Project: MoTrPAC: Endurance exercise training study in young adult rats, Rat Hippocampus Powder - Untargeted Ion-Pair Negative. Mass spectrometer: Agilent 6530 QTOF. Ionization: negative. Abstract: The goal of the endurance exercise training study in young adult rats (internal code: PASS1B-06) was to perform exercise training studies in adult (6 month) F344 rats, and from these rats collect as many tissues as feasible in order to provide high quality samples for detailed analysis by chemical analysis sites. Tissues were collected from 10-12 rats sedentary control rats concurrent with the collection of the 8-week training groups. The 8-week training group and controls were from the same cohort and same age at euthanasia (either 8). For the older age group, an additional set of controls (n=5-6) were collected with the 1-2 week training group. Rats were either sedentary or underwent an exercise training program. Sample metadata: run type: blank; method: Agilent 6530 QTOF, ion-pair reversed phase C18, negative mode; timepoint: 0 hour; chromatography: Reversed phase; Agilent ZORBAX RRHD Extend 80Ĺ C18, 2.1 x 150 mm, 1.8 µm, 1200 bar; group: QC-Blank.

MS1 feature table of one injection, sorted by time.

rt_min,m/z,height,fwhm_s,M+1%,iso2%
13.49,577.018,1.7e3,9,-,-
13.49,565.015,1.6e3,27,-,-
13.49,636.030,1.4e3,9,-,-
13.49,836.050,1.2e3,14,-,-
13.49,898.069,1.0e3,11,-,-
13.49,592.039,9.2e2,6,-,-
13.49,582.032,8.2e2,8,-,-
13.51,671.038,2.1e3,35,-,-
13.51,869.059,2.0e3,34,-,-
13.51,839.042,1.9e3,10,-,-
13.51,718.038,1.5e3,15,-,-
13.51,893.058,1.4e3,21,-,-
13.51,842.054,1.4e3,8,-,-
13.51,652.034,1.4e3,26,-,-
13.51,505.009,1.2e3,16,-,-
13.51,610.036,1.1e3,6,-,-
13.51,943.056,1.0e3,16,-,-
13.51,965.060,9.9e2,23,-,-
13.52,763.045,2.0e3,6,-,-
13.52,780.060,1.9e3,11,-,-
13.52,798.042,1.5e3,8,-,-
13.52,686.030,1.4e3,6,-,-
13.52,539.020,1.4e3,15,-,-
13.52,628.032,1.3e3,20,-,-
13.52,115.921,1.1e3,23,-,-
13.52,503.007,9.5e2,10,-,-
13.54,625.026,2.1e3,25,-,-
13.54,828.058,2.0e3,8,-,-
13.54,511.018,2.0e3,46,-,-
13.54,587.015,2.0e3,18,-,-
13.54,676.047,2.0e3,8,-,-
13.54,861.054,2.0e3,33,-,-
13.54,786.050,1.9e3,22,-,-
13.54,688.042,1.8e3,32,-,-
13.54,611.032,1.8e3,28,-,-
13.54,554.007,1.6e3,45,-,-
13.54,911.053,1.3e3,7,-,-
13.54,577.026,1.3e3,17,-,-
13.54,622.022,1.2e3,7,-,-
13.54,638.023,1.2e3,21,-,-
13.54,515.012,1.1e3,22,-,-
13.54,912.067,9.5e2,5,-,-
13.56,819.043,2.1e3,22,-,-
13.56,696.041,1.8e3,28,-,-
13.56,698.034,1.5e3,9,-,-
13.56,547.022,1.5e3,39,-,-
13.56,951.064,7.3e2,4,-,-
13.57,827.047,2.1e3,18,-,-
13.57,653.035,2.1e3,54,57,-
13.57,752.048,2.0e3,26,-,-
13.57,845.055,2.0e3,14,-,-
13.57,859.051,1.8e3,22,-,-
13.57,589.020,1.8e3,14,-,-
13.57,806.050,1.7e3,10,-,-
13.57,656.054,1.6e3,22,-,-
13.57,903.058,1.6e3,31,-,-
13.57,812.042,1.6e3,24,-,-
13.57,702.043,1.6e3,26,-,-
13.57,873.058,1.5e3,22,-,-
13.57,609.031,1.5e3,11,-,-
13.57,872.051,1.4e3,7,-,-
13.57,608.034,1.2e3,23,-,-
13.57,929.068,1.2e3,11,-,-
13.57,937.055,1.1e3,6,-,-
13.57,527.018,1.1e3,23,-,-
13.59,720.043,2.1e3,12,-,-
13.59,623.028,2.1e3,9,-,-
13.59,621.021,2.0e3,19,-,-
13.59,863.060,2.0e3,11,57,-
13.59,611.021,1.8e3,25,-,-
13.59,581.018,1.8e3,14,-,-
13.59,569.014,1.8e3,5,43,-
13.59,599.007,1.7e3,20,-,-
13.59,585.021,1.7e3,30,-,-
13.59,905.052,1.6e3,36,-,-
13.59,630.029,1.6e3,20,-,-
13.59,768.056,1.6e3,16,-,-
13.59,880.057,1.5e3,8,-,-
13.59,881.058,1.4e3,37,-,-
13.59,636.016,1.4e3,15,-,-
13.59,901.064,1.4e3,31,81,-
13.59,947.057,1.3e3,18,-,-
13.59,909.073,1.3e3,19,-,-
13.59,594.022,1.2e3,11,-,-
13.59,616.031,1.1e3,19,-,-
13.59,860.069,1.1e3,9,-,-
13.59,513.011,1.1e3,7,-,-
13.59,598.022,1.0e3,20,-,-
13.59,606.034,9.8e2,9,-,-
13.59,590.031,9.8e2,6,-,-
13.59,535.016,9.7e2,11,-,-
13.59,918.033,7.5e2,10,-,-
13.61,645.021,2.1e3,6,-,-
13.61,601.025,2.0e3,9,-,-
13.61,605.020,2.0e3,22,-,-
13.61,583.023,1.9e3,22,-,-
13.61,883.050,1.7e3,22,77,-
13.61,603.020,1.7e3,17,-,-
13.61,551.022,1.6e3,15,-,-
13.61,537.018,1.6e3,21,-,-
13.61,875.058,1.6e3,30,67,-
13.61,706.050,1.6e3,29,-,-
13.61,790.042,1.6e3,23,-,-
13.61,650.023,1.6e3,26,-,-
13.61,559.021,1.3e3,20,-,-
13.61,925.064,1.3e3,13,-,-
13.61,919.060,1.2e3,8,-,-
13.61,878.073,1.0e3,10,-,-
13.61,157.123,9.1e2,4,-,-
13.62,800.049,1.9e3,35,-,-
13.62,666.034,1.7e3,20,-,-
13.62,816.056,1.7e3,34,-,-
13.62,844.056,1.7e3,16,-,-
13.62,700.035,1.6e3,19,-,-
13.62,772.059,1.5e3,10,-,-
13.62,846.066,1.5e3,7,-,-
13.62,931.061,1.1e3,5,-,-
13.62,890.073,1.0e3,6,-,-
13.62,131.945,9.4e2,10,-,-
13.62,922.076,8.3e2,8,-,-
13.64,841.053,2.0e3,20,-,-
13.64,837.050,2.0e3,22,-,-
13.64,762.054,1.9e3,15,-,-
13.64,635.022,1.9e3,26,-,-
13.64,712.045,1.8e3,41,-,-
13.64,680.036,1.4e3,21,-,-
13.64,915.058,1.4e3,24,-,-
13.64,1039.227,1.1e3,9,-,-
13.64,578.034,9.9e2,6,-,-
13.64,531.016,9.2e2,9,-,-
13.64,941.077,8.9e2,5,-,-
13.66,865.057,1.9e3,44,-,-
13.66,748.041,1.8e3,10,-,-
13.66,857.058,1.8e3,24,-,-
13.66,591.027,1.8e3,39,57,-
13.66,770.054,1.8e3,33,-,-
13.66,822.054,1.7e3,23,-,-
13.66,827.057,1.7e3,6,-,-
13.66,634.032,1.5e3,16,-,-
13.66,909.056,1.3e3,16,-,-
13.67,381.165,2.0e3,4,-,-
13.67,840.057,1.9e3,22,-,-
13.67,877.065,1.9e3,16,75,-
13.67,647.034,1.9e3,9,-,-
13.67,851.055,1.8e3,8,65,102
13.67,732.042,1.8e3,24,-,-
13.67,756.050,1.6e3,29,-,-
13.67,670.031,1.5e3,6,-,-
13.67,895.057,1.4e3,26,-,-
13.67,848.057,1.3e3,25,-,-
13.67,862.064,1.3e3,35,-,-
13.67,864.070,1.2e3,16,-,-
13.67,945.045,1.0e3,7,-,-
13.67,905.068,9.9e2,6,-,-
13.67,948.090,8.8e2,7,-,-
13.67,936.060,8.1e2,23,-,-
13.69,780.050,2.0e3,32,-,-
13.69,740.049,2.0e3,13,-,-
13.69,746.040,1.9e3,40,-,-
13.69,834.052,1.9e3,53,-,-
13.69,826.049,1.9e3,29,-,-
13.69,784.054,1.8e3,25,-,-
13.69,569.022,1.7e3,6,-,-
13.69,644.039,1.7e3,12,-,-
13.69,814.045,1.7e3,9,-,-
13.69,798.055,1.6e3,33,-,-
13.69,885.062,1.6e3,30,-,-
13.69,646.032,1.5e3,16,-,-
13.69,870.065,1.4e3,36,-,-
13.69,430.293,1.4e3,6,-,-
13.69,555.013,1.4e3,11,-,-
13.69,596.006,1.3e3,14,-,-
13.69,908.066,1.3e3,26,-,-
13.69,526.165,1.1e3,4,-,-
13.69,933.053,1.1e3,6,-,-
13.71,593.021,2.1e3,27,-,-
13.71,762.040,1.7e3,28,-,-
13.71,692.034,1.7e3,19,-,-
13.71,818.053,1.7e3,30,-,-
13.71,589.011,1.4e3,10,-,-
13.71,664.020,1.4e3,9,-,-
13.71,937.069,8.8e2,9,-,-
13.72,728.040,2.1e3,44,-,-
13.72,722.044,2.1e3,25,-,-
13.72,694.034,1.8e3,10,-,-
13.72,734.045,1.8e3,13,-,-
13.72,718.030,1.8e3,17,-,-
13.72,678.026,1.7e3,15,-,-
13.72,891.055,1.7e3,17,-,-
13.72,613.017,1.4e3,15,-,-
13.72,143.991,1.4e3,46,-,-
13.72,642.049,1.2e3,10,-,-
13.72,582.016,8.4e2,8,-,-
13.74,802.051,1.7e3,19,-,-
13.74,513.993,1.6e3,25,-,-
13.74,772.047,1.5e3,8,-,-
13.74,571.019,1.4e3,16,-,-
13.74,896.066,1.3e3,25,-,-
13.74,589.023,1.2e3,9,-,-
13.74,951.065,1.1e3,5,-,-
